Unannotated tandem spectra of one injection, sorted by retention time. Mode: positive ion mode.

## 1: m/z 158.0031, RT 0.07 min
{"mz": [78.9972, 95.0454, 97.0077, 106.9921, 125.0026, 148.0188],
 "RelativeIntensity": [15, 5, 45, 83, 100, 7]}

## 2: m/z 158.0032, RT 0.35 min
{"mz": [74.9641, 78.9973, 97.0077, 104.0836, 106.9921, 125.0027, 130.0081],
 "RelativeIntensity": [4, 15, 38, 4, 82, 100, 7]}

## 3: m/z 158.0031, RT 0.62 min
{"mz": [51.0146, 78.9974, 97.0076, 106.9920, 125.0026],
 "RelativeIntensity": [3, 17, 46, 76, 100]}

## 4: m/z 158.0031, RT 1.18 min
{"mz": [78.9972, 97.0077, 106.9921, 113.9606, 120.9556, 125.0027, 130.0081],
 "RelativeIntensity": [20, 38, 78, 4, 4, 100, 8]}

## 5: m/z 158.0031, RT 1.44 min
{"mz": [52.0529, 65.8859, 78.9975, 97.0079, 101.1408, 106.9921, 125.0027, 130.0089, 141.1246, 148.0188],
 "RelativeIntensity": [4, 4, 19, 44, 4, 92, 100, 6, 4, 6]}

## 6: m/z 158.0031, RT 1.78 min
{"mz": [53.0556, 75.0474, 78.1093, 78.9973, 97.0078, 106.9921, 125.0028],
 "RelativeIntensity": [4, 4, 8, 19, 39, 88, 100]}

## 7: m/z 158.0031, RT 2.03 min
{"mz": [78.0952, 78.0992, 78.9975, 97.0077, 106.9922, 125.0027, 130.0083, 148.0191],
 "RelativeIntensity": [9, 4, 11, 51, 85, 100, 5, 5]}

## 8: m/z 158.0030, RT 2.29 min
{"mz": [55.9272, 63.9547, 78.9972, 97.0077, 97.1088, 101.0140, 106.9921, 120.0238, 125.0027, 148.0194],
 "RelativeIntensity": [3, 3, 15, 44, 3, 4, 86, 5, 100, 6]}

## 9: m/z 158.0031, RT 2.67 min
{"mz": [78.0867, 78.0905, 78.9972, 97.0077, 106.9921, 109.8762, 125.0026, 130.0085, 148.0188],
 "RelativeIntensity": [6, 6, 18, 40, 82, 4, 100, 4, 4]}

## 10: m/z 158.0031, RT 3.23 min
{"mz": [62.9764, 78.0780, 78.9973, 97.0078, 103.8724, 106.9921, 125.0027, 130.0071, 141.9663, 144.0376, 148.0191],
 "RelativeIntensity": [3, 7, 17, 41, 3, 87, 100, 4, 3, 3, 4]}

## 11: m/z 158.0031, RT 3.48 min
{"mz": [62.9331, 64.9876, 78.0797, 78.0836, 78.9972, 88.9619, 97.0077, 97.9308, 106.9921, 125.0027, 130.0081, 148.0186],
 "RelativeIntensity": [3, 3, 8, 6, 19, 4, 41, 3, 82, 100, 10, 9]}

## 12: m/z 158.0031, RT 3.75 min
{"mz": [56.0285, 78.9973, 80.0483, 90.8897, 97.0078, 106.9921, 125.0027, 130.0087],
 "RelativeIntensity": [4, 12, 4, 5, 46, 73, 100, 8]}

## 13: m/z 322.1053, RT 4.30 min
{"mz": [78.0961, 78.1003, 199.9545, 246.0613, 279.1206, 312.3790, 322.1055],
 "RelativeIntensity": [10, 6, 5, 5, 5, 12, 100]}

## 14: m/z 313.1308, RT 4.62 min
{"mz": [240.1019, 241.1099, 268.0971, 285.1000, 286.1076, 313.1311],
 "RelativeIntensity": [3, 9, 100, 5, 43, 39]}

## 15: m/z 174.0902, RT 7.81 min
{"mz": [65.0264, 78.0826, 92.0371, 94.0529, 111.0553, 118.0845, 133.0637, 141.9157, 174.0905],
 "RelativeIntensity": [13, 11, 52, 5, 7, 4, 54, 4, 100]}

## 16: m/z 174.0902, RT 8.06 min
{"mz": [65.0267, 69.0128, 78.0727, 78.0769, 92.0369, 94.9111, 106.0528, 111.0560, 121.8330, 133.0636, 147.0792, 174.0901],
 "RelativeIntensity": [12, 3, 3, 8, 50, 3, 6, 5, 3, 44, 5, 100]}

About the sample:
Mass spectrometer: Q Exactive
Run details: run type: pooled QC
Data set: Pharm vs Control Skin study
MassIVE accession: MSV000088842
